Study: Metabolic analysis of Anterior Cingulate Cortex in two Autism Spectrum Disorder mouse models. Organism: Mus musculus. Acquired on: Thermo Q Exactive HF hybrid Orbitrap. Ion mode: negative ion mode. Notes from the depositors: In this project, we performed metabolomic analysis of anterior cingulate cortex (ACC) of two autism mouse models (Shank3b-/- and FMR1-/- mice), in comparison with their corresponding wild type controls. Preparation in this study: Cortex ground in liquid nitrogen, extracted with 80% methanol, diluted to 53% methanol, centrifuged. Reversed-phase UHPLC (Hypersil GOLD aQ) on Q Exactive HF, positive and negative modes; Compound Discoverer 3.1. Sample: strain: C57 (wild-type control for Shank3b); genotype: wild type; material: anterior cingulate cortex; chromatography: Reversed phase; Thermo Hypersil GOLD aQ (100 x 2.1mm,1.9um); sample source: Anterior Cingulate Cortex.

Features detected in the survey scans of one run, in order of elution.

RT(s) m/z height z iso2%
998 302.289 1.0e5 - -
999 726.547 1.2e6 1 -
999 764.548 2.1e5 - -
999 324.041 1.3e5 - -
999 280.033 1.1e5 - -
1000 787.599 6.6e5 1 -
1000 894.626 2.0e5 - -
1000 444.244 1.3e5 - -
1000 776.523 1.1e5 1 -
1001 754.578 1.4e5 - -
1001 165.838 1.1e5 - -
1002 806.558 1.8e5 1 -
1002 163.841 1.3e5 - -
1002 216.854 1.7e5 - -
1003 832.573 1.5e5 - -
1004 890.595 1.1e6 1 20
1004 856.573 2.5e5 1 -
1004 868.688 2.0e5 1 -
1005 826.563 1.1e5 - -
1006 766.543 1.1e5 - -
1007 922.582 1.1e5 1 -
1008 262.032 1.5e5 - -
1010 251.986 1.4e5 - -
1013 219.023 1.4e5 - -
1013 262.026 2.1e5 - -
1014 262.112 1.5e5 - -
1014 217.971 1.2e5 - -
1014 263.045 1.2e5 - -
1014 261.959 1.2e5 - -
1015 204.091 9.0e5 - -
1015 203.094 2.4e5 - -
1015 263.048 1.0e5 - -
1015 262.962 1.1e5 - -
1016 262.056 1.1e5 - -
1017 263.109 1.1e5 - -
